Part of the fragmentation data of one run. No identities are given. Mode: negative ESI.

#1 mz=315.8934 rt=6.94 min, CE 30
peak_list <- data.frame(masses = c(194.909, 116.925, 61.992),
  heights = c(92, 100, 10))

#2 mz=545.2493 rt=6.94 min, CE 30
peak_list <- data.frame(masses = c(527.235, 501.265, 398.204),
  heights = c(100, 78, 17))

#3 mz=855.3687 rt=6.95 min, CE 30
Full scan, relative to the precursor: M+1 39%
peak_list <- data.frame(masses = c(855.406, 855.390, 855.368),
  heights = c(47, 13, 100))

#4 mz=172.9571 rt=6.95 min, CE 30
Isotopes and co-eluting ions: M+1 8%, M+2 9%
peak_list <- data.frame(masses = c(154.948, 136.937, 76.970),
  heights = c(6, 100, 5))

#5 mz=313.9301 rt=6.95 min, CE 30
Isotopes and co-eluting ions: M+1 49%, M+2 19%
peak_list <- data.frame(masses = c(61.989),
  heights = c(100))

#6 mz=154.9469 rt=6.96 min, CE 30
peak_list <- data.frame(masses = c(136.938, 76.971, 59.015),
  heights = c(10, 5, 100))

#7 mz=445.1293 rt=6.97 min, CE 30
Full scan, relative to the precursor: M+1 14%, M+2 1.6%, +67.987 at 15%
peak_list <- data.frame(masses = c(61.989),
  heights = c(100))

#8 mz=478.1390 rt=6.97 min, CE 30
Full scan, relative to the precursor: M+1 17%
peak_list <- data.frame(masses = c(415.146, 238.891, 61.989),
  heights = c(4, 4, 100))

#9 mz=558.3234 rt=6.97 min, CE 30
peak_list <- data.frame(masses = c(514.311, 514.294),
  heights = c(100, 51))

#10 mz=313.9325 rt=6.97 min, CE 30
peak_list <- data.frame(masses = c(61.991),
  heights = c(100))

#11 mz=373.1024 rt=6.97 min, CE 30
peak_list <- data.frame(masses = c(59.017),
  heights = c(100))

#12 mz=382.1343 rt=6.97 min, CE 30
peak_list <- data.frame(masses = c(119.036, 100.037),
  heights = c(100, 92))

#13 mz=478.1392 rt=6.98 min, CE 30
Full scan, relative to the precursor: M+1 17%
peak_list <- data.frame(masses = c(61.988),
  heights = c(100))

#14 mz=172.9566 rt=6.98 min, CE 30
peak_list <- data.frame(masses = c(154.945, 136.937, 76.971),
  heights = c(8, 100, 6))

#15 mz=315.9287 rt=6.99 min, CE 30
peak_list <- data.frame(masses = c(116.927, 61.988),
  heights = c(98, 100))

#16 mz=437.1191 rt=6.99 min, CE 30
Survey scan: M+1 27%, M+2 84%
peak_list <- data.frame(masses = c(437.113, 247.117, 243.049, 61.986),
  heights = c(100, 11, 53, 5))

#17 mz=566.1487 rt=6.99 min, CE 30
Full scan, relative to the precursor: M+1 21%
peak_list <- data.frame(masses = c(61.989),
  heights = c(100))

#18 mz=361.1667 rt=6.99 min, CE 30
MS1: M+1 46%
peak_list <- data.frame(masses = c(215.158, 145.095, 59.017),
  heights = c(100, 74, 100))

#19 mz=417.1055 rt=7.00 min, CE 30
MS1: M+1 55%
peak_list <- data.frame(masses = c(241.074, 228.930, 89.027, 59.015),
  heights = c(58, 28, 70, 100))

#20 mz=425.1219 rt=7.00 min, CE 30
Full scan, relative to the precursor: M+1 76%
peak_list <- data.frame(masses = c(342.859, 342.848, 298.905, 282.842, 61.990, 59.014),
  heights = c(59, 39, 18, 89, 100, 41))

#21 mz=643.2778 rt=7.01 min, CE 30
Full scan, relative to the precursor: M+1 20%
peak_list <- data.frame(masses = c(643.280, 626.246, 369.157, 59.015),
  heights = c(100, 8, 1, 1))

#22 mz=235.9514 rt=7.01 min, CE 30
peak_list <- data.frame(masses = c(61.989),
  heights = c(100))

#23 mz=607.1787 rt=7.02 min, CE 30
peak_list <- data.frame(masses = c(265.149, 61.989),
  heights = c(44, 100))

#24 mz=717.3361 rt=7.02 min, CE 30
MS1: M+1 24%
peak_list <- data.frame(masses = c(717.347, 499.212),
  heights = c(100, 4))

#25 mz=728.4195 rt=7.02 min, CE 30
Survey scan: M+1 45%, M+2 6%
peak_list <- data.frame(masses = c(684.398, 149.228),
  heights = c(100, 10))

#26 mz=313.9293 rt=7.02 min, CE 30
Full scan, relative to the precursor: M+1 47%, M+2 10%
peak_list <- data.frame(masses = c(61.989),
  heights = c(100))

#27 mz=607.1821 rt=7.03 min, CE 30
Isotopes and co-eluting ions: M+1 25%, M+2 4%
peak_list <- data.frame(masses = c(383.132, 341.107, 141.018, 61.988),
  heights = c(50, 11, 17, 100))

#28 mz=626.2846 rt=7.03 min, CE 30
peak_list <- data.frame(masses = c(399.205, 59.014),
  heights = c(100, 64))

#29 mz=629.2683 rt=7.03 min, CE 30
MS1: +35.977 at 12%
peak_list <- data.frame(masses = c(629.260, 611.308, 599.334),
  heights = c(100, 14, 3))

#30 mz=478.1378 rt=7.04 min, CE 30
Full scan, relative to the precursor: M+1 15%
peak_list <- data.frame(masses = c(61.989),
  heights = c(100))

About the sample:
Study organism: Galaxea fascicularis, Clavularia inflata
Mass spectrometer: ABI Sciex 6600 TripleTOF
Treatment: control (27 °C)
Method: HILIC, negative mode
Material: whole coral holobiont
Time: 72 h
Sample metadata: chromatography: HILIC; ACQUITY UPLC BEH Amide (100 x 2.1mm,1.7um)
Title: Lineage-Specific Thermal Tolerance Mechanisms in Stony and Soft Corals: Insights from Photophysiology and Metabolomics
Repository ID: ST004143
